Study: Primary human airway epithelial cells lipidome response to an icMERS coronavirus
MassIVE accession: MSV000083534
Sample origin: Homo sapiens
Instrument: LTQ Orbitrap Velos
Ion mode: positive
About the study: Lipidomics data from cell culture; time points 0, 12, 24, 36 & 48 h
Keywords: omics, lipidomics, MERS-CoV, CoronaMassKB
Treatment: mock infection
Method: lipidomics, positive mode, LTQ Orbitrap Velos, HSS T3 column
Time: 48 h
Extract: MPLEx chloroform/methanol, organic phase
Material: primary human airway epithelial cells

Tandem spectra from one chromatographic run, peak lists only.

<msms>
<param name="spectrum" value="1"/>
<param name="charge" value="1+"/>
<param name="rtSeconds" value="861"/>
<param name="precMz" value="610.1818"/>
<mzs>149.0445 167.0549 221.0838 225.0417 239.0942 281.0502 285.0088 299.0609 344.9754 355.0690 400.9836 415.0352 418.9940</mzs>
<intensities>14.6 6.0 24.9 3.2 16.3 11.4 27.5 21.8 4.0 100.0 8.6 9.2 8.8</intensities>
</msms>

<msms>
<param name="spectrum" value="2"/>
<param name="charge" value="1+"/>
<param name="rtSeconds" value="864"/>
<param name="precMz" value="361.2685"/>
<mzs>109.1096 123.1580 135.0786 141.1579 149.1844 155.1788 179.2263 181.1870 205.2086 221.2437 237.2792 245.0694 259.1752 263.2770 279.2855 282.3040 287.2327 301.1227 302.2052 303.2123 305.1295 308.3201 317.1274 319.2134 325.3577 326.3028 329.2296 331.1569 333.1292 343.2436 344.2637 344.8699</mzs>
<intensities>5.2 15.3 3.9 3.9 5.2 5.1 4.9 3.4 7.5 6.6 3.9 4.0 8.0 4.4 3.5 3.4 5.8 32.3 6.4 7.4 15.7 5.1 9.4 15.0 9.0 41.1 4.4 3.8 3.9 100.0 95.4 7.9</intensities>
</msms>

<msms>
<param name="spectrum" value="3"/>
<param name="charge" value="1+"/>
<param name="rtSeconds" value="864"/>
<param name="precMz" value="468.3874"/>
<mzs>100.1117 104.1073 133.0854 149.0228 167.0348 177.1118 184.0726 199.0733 217.0852 227.2004 235.0958 239.1471 297.0380 303.1574 383.1096 401.1214</mzs>
<intensities>4.7 3.6 47.2 86.0 4.4 10.1 75.4 4.5 66.9 5.1 31.7 3.6 23.8 3.2 9.6 100.0</intensities>
</msms>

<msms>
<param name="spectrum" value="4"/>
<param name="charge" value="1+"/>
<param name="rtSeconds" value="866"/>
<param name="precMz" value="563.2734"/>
<mzs>281.1420 297.1041 333.3815 347.6678 349.2426 363.1880 365.2986 368.9630 371.2163 379.3247 387.3148 391.0367 413.2702 445.7253 447.9732 451.1834 464.5687 465.2858 467.3439 479.1556 488.3291 489.4926 491.2559 500.3669 501.3813 503.2209 505.3265 506.6022 507.4036 519.0488 520.2097 528.2837 544.5080 545.3520 546.2767 554.6350</mzs>
<intensities>9.1 9.7 12.2 14.7 13.5 18.9 8.9 14.1 18.0 9.3 34.3 13.0 9.0 11.0 10.5 17.4 10.8 12.6 15.5 22.6 16.6 9.6 17.5 10.4 11.1 80.4 29.7 12.2 12.7 15.4 9.7 12.5 18.9 100.0 60.4 21.9</intensities>
</msms>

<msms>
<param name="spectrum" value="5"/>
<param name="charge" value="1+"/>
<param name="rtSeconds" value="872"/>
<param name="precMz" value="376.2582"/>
<mzs>97.0799 99.0330 141.0548 170.0291 209.1801 237.1945 245.9589 262.3245 264.2794 276.1326 282.2649 292.3191 293.2823 295.8853 299.3127 302.3444 305.1468 313.1486 316.0319 317.2532 328.1017 332.2734 334.3367 340.4214 341.2626 346.3409 358.3474 359.3231</mzs>
<intensities>3.8 3.2 6.3 3.8 3.1 5.8 4.3 3.6 4.9 3.6 5.6 13.7 18.3 5.8 6.4 21.4 4.8 7.2 7.9 6.1 5.8 3.1 6.9 13.0 14.2 5.5 100.0 34.5</intensities>
</msms>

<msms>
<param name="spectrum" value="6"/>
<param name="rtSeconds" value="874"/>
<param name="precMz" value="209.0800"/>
<mzs>139.0833 148.9866 151.1847 152.1711 163.2007 167.0022 191.0355</mzs>
<intensities>3.3 62.8 5.6 7.8 5.4 37.2 100.0</intensities>
</msms>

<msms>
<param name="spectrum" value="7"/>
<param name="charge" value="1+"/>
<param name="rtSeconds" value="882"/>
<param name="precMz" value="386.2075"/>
<mzs>313.1664 368.4414 369.2364</mzs>
<intensities>47.9 12.9 100.0</intensities>
</msms>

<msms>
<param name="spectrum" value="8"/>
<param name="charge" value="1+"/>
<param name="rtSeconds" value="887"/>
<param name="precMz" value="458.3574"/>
<mzs>124.0809 257.2986 267.1596 281.1191 293.0841 313.3279 314.8528 337.1367 338.2594 342.2985 343.2048 360.9608 365.3832 373.1668 374.3184 381.3581 382.3230 386.6855 387.3850 395.4466 398.2293 399.1204 400.3331 402.2250 413.4650 414.3975 415.2411 417.0700 423.2600 427.7157 428.7297 430.2434 440.2459 441.3273 448.9674 449.9217</mzs>
<intensities>7.7 8.3 6.5 7.5 8.9 12.7 9.6 18.6 10.0 7.0 11.6 7.2 7.7 33.7 23.0 6.9 9.2 8.6 10.8 29.2 26.0 19.4 64.8 7.0 34.5 18.0 10.2 6.9 23.8 10.9 9.6 11.0 49.4 100.0 10.6 52.7</intensities>
</msms>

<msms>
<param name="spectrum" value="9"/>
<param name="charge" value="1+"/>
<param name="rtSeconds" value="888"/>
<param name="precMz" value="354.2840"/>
<mzs>103.0536 175.0946 296.2842 336.2645 337.2396</mzs>
<intensities>100.0 59.0 4.2 21.0 36.9</intensities>
</msms>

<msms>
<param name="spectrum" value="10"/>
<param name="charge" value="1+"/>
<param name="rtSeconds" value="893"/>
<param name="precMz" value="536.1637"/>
<mzs>149.0445 167.0551 221.0838 223.0630 225.0424 239.0947 281.0504 299.0609 341.0166 344.9756 359.0274 415.0354</mzs>
<intensities>45.6 19.0 9.9 9.9 3.7 6.1 57.1 100.0 7.5 20.8 16.1 42.0</intensities>
</msms>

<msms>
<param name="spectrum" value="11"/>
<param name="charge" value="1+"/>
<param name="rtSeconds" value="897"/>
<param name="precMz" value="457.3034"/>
<mzs>123.1162 164.9196 331.4091 372.1650 441.1452</mzs>
<intensities>14.4 11.5 10.0 100.0 8.0</intensities>
</msms>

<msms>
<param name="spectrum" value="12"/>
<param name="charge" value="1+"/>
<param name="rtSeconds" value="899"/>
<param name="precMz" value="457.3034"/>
<mzs>123.1223 170.1210 195.1058 233.0941 251.1640 267.2195 281.1964 286.2704 288.2010 307.2417 311.1688 317.1685 325.1703 327.3338 337.3250 340.2790 369.1550 372.1649 373.3183 392.3105 397.2166 398.3134 399.2998 400.1601 401.3629 411.3910 413.2433 414.2444 415.2981 421.4039 425.4108 427.3546 429.3531 439.2877 440.4153 448.7458</mzs>
<intensities>6.0 3.6 3.8 3.0 3.3 3.4 3.3 4.3 15.6 3.1 3.2 5.6 7.0 4.3 4.3 3.7 4.0 22.0 7.5 3.4 15.2 6.3 100.0 5.3 4.6 7.5 4.6 3.6 3.1 12.0 3.3 5.5 4.0 38.8 21.6 3.9</intensities>
</msms>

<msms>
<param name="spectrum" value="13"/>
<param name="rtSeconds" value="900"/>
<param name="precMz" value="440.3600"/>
<mzs>117.0908 133.0855 141.1634 177.1118 185.1907 195.1223 229.2159 239.1480 273.2413 283.1744 379.3056 423.3297</mzs>
<intensities>4.7 100.0 4.6 32.1 4.0 5.3 12.8 6.6 5.4 35.1 4.2 26.0</intensities>
</msms>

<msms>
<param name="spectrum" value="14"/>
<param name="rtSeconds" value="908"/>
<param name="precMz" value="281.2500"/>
<mzs>111.0479 149.1203 151.1063 179.1870 181.2258 182.1717 183.1714 193.1597 197.1273 205.0410 206.0687 207.0277 221.1685 223.1896 224.2028 225.2432 238.2781 245.2068 263.2143 264.1934</mzs>
<intensities>3.7 5.2 3.9 3.4 6.1 4.5 5.0 3.9 3.9 3.8 10.6 31.4 7.7 10.5 5.6 4.2 4.0 27.3 100.0 8.9</intensities>
</msms>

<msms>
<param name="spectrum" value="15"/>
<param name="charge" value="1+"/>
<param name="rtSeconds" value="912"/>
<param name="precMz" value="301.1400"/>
<mzs>121.1070 123.1669 135.0645 139.1680 143.1389 154.1628 161.0182 165.1706 171.1452 188.1666 198.1166 203.1625 217.1617 227.2176 229.2164 231.2483 239.2056 241.1676 243.2277 244.0089 245.2228 255.1740 259.2719 260.1873 264.1526 265.1846 266.0711 272.2519 273.3074 283.1902 284.2442</mzs>
<intensities>4.4 5.7 12.3 3.1 4.0 5.6 9.2 6.7 3.1 3.6 3.8 7.9 8.5 5.5 13.6 6.8 5.2 27.5 8.6 5.8 33.9 29.4 20.8 6.5 19.4 12.7 5.8 8.5 17.2 100.0 7.6</intensities>
</msms>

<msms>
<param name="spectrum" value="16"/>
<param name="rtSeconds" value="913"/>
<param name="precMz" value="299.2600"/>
<mzs>149.1815 151.0204 177.1419 182.9545 199.0568 209.1337 215.1613 221.2010 225.2136 229.2595 239.1644 241.2393 243.2015 251.2705 253.1924 257.2257 258.2699 263.1576 267.2377 271.3130 281.2889 282.3153 297.2274</mzs>
<intensities>3.9 4.8 11.2 3.8 100.0 5.5 8.8 5.0 9.8 3.2 31.6 11.9 22.0 3.3 19.2 9.7 3.8 5.8 12.0 10.9 59.7 67.4 5.2</intensities>
</msms>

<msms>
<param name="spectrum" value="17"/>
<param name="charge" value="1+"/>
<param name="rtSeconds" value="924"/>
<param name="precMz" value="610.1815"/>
<mzs>149.0444 167.0546 221.0838 239.0942 281.0500 285.0086 299.0606 344.9754 355.0689 400.9834 415.0351 418.9940</mzs>
<intensities>14.8 5.8 24.4 14.5 11.5 28.6 21.5 4.2 100.0 8.4 9.7 8.3</intensities>
</msms>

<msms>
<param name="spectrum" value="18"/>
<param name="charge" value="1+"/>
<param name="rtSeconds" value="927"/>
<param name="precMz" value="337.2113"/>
<mzs>123.1403 137.0403 149.0971 151.0857 179.2097 191.2356 193.1961 195.1887 203.2259 209.2174 223.2414 249.1664 251.2669 263.2489 277.1027 279.2960 281.2552 283.2975 295.1886 301.2468 319.2705 320.0866</mzs>
<intensities>4.4 3.9 6.3 4.2 3.2 8.7 5.5 4.2 3.2 10.8 4.6 4.8 7.0 4.4 9.6 7.0 9.2 3.8 3.5 25.8 100.0 6.9</intensities>
</msms>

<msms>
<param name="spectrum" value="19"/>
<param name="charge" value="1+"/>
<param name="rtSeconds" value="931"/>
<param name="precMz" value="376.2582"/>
<mzs>110.1517 157.1297 209.2662 252.2001 281.3051 291.0696 293.1839 302.2580 312.9357 316.1248 317.2281 319.2454 330.3468 341.2460 358.3572 359.3423</mzs>
<intensities>3.3 4.6 6.2 3.6 3.0 3.2 24.3 9.3 6.3 8.5 4.3 4.8 3.4 3.9 100.0 30.6</intensities>
</msms>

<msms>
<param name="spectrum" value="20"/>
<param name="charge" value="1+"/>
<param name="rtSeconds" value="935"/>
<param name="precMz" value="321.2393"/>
<mzs>95.0983 109.0924 121.1081 133.0516 137.1238 138.1757 139.1081 147.1736 193.1133 197.0810 199.2503 202.1833 207.1415 209.2229 217.2228 219.2188 233.1690 243.2389 249.1803 251.2720 259.2842 261.3264 263.2617 265.1023 278.3401 279.3003 285.3118 286.3593 289.2877 293.3448 303.3040</mzs>
<intensities>5.2 7.7 5.8 4.0 12.6 8.3 4.3 8.7 3.4 5.9 13.5 3.5 8.9 5.9 3.4 9.5 6.0 7.3 4.5 9.8 4.8 11.4 17.0 5.4 4.6 8.3 14.6 4.4 6.4 4.1 100.0</intensities>
</msms>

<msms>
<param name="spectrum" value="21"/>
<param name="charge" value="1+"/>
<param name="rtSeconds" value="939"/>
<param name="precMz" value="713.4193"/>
<mzs>158.9994 216.0786 216.8717 242.1509 298.2096 299.2993 416.2757 459.3717 499.3792 500.2841 538.4843 581.4747 582.4510 704.4551</mzs>
<intensities>4.8 91.9 12.0 5.7 47.0 4.2 18.2 3.4 100.0 8.3 7.2 46.9 5.4 4.0</intensities>
</msms>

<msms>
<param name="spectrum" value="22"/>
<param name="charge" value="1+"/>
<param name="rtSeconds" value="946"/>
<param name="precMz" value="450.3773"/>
<mzs>145.0834 217.2120 289.1850 361.2448 432.4181 433.3976</mzs>
<intensities>12.2 3.2 18.3 3.9 9.0 100.0</intensities>
</msms>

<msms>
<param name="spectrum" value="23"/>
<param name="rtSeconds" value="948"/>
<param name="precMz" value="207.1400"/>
<mzs>85.1194 91.1075 123.1036 125.1155 129.0072 137.0712 138.1035 147.0927 149.1676 150.1093 151.1293 161.0876 163.1094 164.2153 165.1911 189.2088 190.0688</mzs>
<intensities>4.6 30.5 7.5 5.4 100.0 8.6 5.4 3.6 18.2 7.0 15.1 5.6 8.9 17.1 15.4 43.3 12.8</intensities>
</msms>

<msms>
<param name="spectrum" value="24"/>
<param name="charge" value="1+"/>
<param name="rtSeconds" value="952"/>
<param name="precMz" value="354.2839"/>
<mzs>103.0567 175.0892 336.3382 337.2299</mzs>
<intensities>100.0 60.7 19.2 39.6</intensities>
</msms>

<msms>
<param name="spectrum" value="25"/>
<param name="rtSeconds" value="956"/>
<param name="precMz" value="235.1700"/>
<mzs>97.0719 113.0701 118.0682 123.1375 133.1183 135.1590 136.1277 137.1194 138.1328 139.0166 149.1191 151.1071 161.1798 165.0936 165.8704 175.1184 177.2231 178.1432 179.1037 180.0112 189.1849 192.1074 193.1400 207.1847 217.1653 218.0507</mzs>
<intensities>35.7 3.5 18.0 7.3 3.5 4.0 4.2 13.6 18.5 6.5 5.0 65.9 12.1 96.0 4.6 12.0 9.3 29.1 46.2 3.6 11.1 4.3 47.0 20.2 100.0 7.5</intensities>
</msms>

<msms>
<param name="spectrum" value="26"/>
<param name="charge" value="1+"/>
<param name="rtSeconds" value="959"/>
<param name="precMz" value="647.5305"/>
<mzs>396.2874 460.5126 508.4539 526.5427 527.4435 534.4981 535.4734 536.4765 600.6167 601.5968 629.5701 630.5419 638.7392</mzs>
<intensities>7.0 4.3 60.2 8.7 3.4 5.4 100.0 7.0 34.6 3.1 17.3 5.3 5.2</intensities>
</msms>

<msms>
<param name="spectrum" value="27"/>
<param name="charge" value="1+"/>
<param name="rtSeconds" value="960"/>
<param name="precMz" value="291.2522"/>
<mzs>89.0668 133.0546 151.0554 229.1746 245.2511 273.1682 274.0715</mzs>
<intensities>17.1 21.6 100.0 23.4 4.7 69.0 4.1</intensities>
</msms>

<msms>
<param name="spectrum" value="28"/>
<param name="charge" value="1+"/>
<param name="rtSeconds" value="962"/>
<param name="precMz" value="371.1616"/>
<mzs>111.0349 129.0977 147.1843 149.1157 177.1609 195.1502 205.1228 213.2677 223.2352 227.2561 241.2902 249.2458 259.2763 268.2710 269.1263 273.1593 283.1963 286.1367 287.3042 297.3409 307.1300 311.2799 312.2342 315.1870 325.3872 326.2687 327.3909 329.0710 330.4098 335.1759 339.2905 342.2986 352.6758 353.3881 354.3674 355.1632</mzs>
<intensities>6.9 13.8 12.6 11.6 7.9 10.2 7.1 9.3 7.0 13.3 10.1 10.2 27.8 33.7 8.5 7.1 13.6 7.2 6.8 17.5 5.6 38.8 9.9 20.1 19.2 9.5 9.0 50.1 10.2 9.8 5.5 5.4 16.2 100.0 14.0 24.7</intensities>
</msms>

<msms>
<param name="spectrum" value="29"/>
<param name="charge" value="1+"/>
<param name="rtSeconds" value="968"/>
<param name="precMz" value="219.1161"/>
<mzs>82.0786 89.0805 91.1006 99.0339 118.9324 121.0953 133.0376 135.0507 136.1004 137.0796 141.1390 143.0624 145.1453 149.0871 158.0930 158.9691 161.0171 163.1564 175.1245 176.1090 177.1686 178.0668 191.1093 201.1462 202.1905</mzs>
<intensities>3.7 8.7 32.0 3.8 5.3 3.1 4.5 23.9 3.3 5.1 26.2 5.7 16.4 21.5 8.4 84.2 6.3 41.7 19.0 5.6 28.1 62.3 26.1 100.0 20.8</intensities>
</msms>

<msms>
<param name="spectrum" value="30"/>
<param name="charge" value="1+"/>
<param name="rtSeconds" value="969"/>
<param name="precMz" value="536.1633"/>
<mzs>149.0444 167.0550 221.0837 223.0628 239.0941 281.0503 299.0608 341.0166 344.9753 359.0274 415.0350 503.1049</mzs>
<intensities>51.1 17.0 10.4 9.9 5.4 58.2 100.0 7.4 20.2 15.3 43.4 3.4</intensities>
</msms>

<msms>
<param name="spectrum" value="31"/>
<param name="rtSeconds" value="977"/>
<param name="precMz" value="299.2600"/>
<mzs>148.9774 155.1631 168.1603 171.9564 177.1809 182.1632 183.1547 194.1756 195.1206 199.1134 206.2283 207.1742 219.2179 220.1740 221.2012 225.2073 229.2339 233.1145 239.1215 240.1708 241.2509 247.2896 253.2817 257.3005 258.1333 263.3172 271.1534 271.8199 281.2964 282.2812</mzs>
<intensities>4.2 3.2 4.2 5.8 9.0 9.8 7.4 4.8 3.1 9.6 5.5 5.2 5.6 43.2 56.5 15.9 5.3 6.0 10.6 3.7 9.1 3.7 14.2 16.3 5.1 3.3 22.7 4.0 100.0 51.1</intensities>
</msms>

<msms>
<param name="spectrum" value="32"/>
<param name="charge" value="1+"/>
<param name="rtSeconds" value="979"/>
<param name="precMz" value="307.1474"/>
<mzs>95.1311 109.1083 122.9987 138.1789 149.0779 153.1983 163.1539 169.1512 173.1328 179.1399 181.2186 183.1749 185.1010 193.1960 205.0990 207.2235 209.1753 210.2473 211.2271 215.1640 219.1812 222.2214 223.2582 229.1993 231.2244 234.1801 235.1999 247.2285 250.2318 251.2466 264.2441 265.2794 271.3287 279.2732 289.2422 298.0899</mzs>
<intensities>4.6 13.9 7.4 8.2 7.4 6.6 4.9 6.5 8.5 8.2 6.1 5.8 4.8 10.6 8.5 3.9 4.0 3.8 5.2 7.8 5.3 3.9 7.8 12.4 7.1 4.0 23.3 18.4 25.1 10.0 5.0 5.3 9.7 5.5 100.0 5.2</intensities>
</msms>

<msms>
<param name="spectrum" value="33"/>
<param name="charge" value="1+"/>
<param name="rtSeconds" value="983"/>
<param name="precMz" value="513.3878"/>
<mzs>116.0114 123.0681 142.0638 144.0291 198.1373 307.1640 316.1658 371.2197 397.1970 427.1601 428.2565 435.1811 438.3334 453.2192 454.2809 455.3444 457.2624 466.3927 495.2773 496.5011</mzs>
<intensities>100.0 5.1 9.1 14.8 45.9 3.7 39.8 6.8 3.3 3.2 5.2 5.7 43.2 7.6 3.2 10.4 3.7 3.8 24.4 11.7</intensities>
</msms>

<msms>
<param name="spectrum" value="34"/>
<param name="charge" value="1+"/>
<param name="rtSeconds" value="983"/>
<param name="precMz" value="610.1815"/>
<mzs>149.0444 167.0549 221.0837 239.0942 281.0502 285.0087 299.0607 344.9755 355.0689 400.9832 415.0349 418.9938</mzs>
<intensities>15.7 5.2 24.8 15.5 11.8 29.6 21.6 5.2 100.0 9.3 8.6 8.3</intensities>
</msms>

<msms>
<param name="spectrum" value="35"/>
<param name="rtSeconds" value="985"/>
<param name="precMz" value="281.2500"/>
<mzs>123.1347 137.1791 141.1358 149.1393 151.0376 155.1142 165.1177 167.1847 169.1557 181.1649 182.2328 193.2273 197.1987 203.1717 205.1406 206.1563 207.0714 221.1713 223.1544 224.2181 225.1772 239.2206 245.2496 263.2160 264.1487</mzs>
<intensities>6.3 3.4 4.2 3.7 4.8 8.1 3.1 3.6 3.1 6.1 3.7 4.0 4.1 3.0 7.5 6.0 21.2 4.9 8.8 10.2 3.3 6.1 36.0 100.0 7.6</intensities>
</msms>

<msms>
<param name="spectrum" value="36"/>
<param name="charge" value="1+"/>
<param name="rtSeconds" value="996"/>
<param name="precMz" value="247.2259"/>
<mzs>91.1233 93.0965 107.0928 135.1427 149.0983 151.1168 159.0861 175.2182 177.2296 187.0646 189.1963 191.1578 203.2031 206.1920 229.1971 230.0407</mzs>
<intensities>3.8 6.0 77.6 26.1 22.6 5.5 4.0 5.4 22.8 3.3 6.8 42.4 6.6 4.9 100.0 19.8</intensities>
</msms>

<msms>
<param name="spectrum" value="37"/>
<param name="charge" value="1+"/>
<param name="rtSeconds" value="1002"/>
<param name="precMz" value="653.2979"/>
<mzs>541.2720 579.3228 597.3218 598.2692 635.4288</mzs>
<intensities>21.2 10.3 100.0 3.0 3.9</intensities>
</msms>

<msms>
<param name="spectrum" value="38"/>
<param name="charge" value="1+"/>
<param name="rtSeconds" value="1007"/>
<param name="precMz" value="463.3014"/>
<mzs>133.0849 135.0271 135.1480 162.1091 164.9232 164.9273 281.9662 283.2830 303.1812 375.2506 376.2597 405.2475 445.3749</mzs>
<intensities>15.6 12.7 11.9 13.6 33.1 34.1 13.2 21.6 100.0 90.8 27.8 41.2 17.0</intensities>
</msms>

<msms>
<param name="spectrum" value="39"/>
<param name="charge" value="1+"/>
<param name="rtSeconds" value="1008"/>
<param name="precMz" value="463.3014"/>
<mzs>370.8854 376.3809 403.2379 405.2780 406.1111 427.3253 428.3145 444.4027 445.3304 446.1800 454.8951</mzs>
<intensities>20.3 5.6 12.1 100.0 5.5 4.8 3.3 6.8 29.5 39.5 7.0</intensities>
</msms>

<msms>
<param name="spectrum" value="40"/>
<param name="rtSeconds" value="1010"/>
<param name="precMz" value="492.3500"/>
<mzs>405.3049 474.3297 475.2271 484.1730</mzs>
<intensities>100.0 13.4 5.3 17.3</intensities>
</msms>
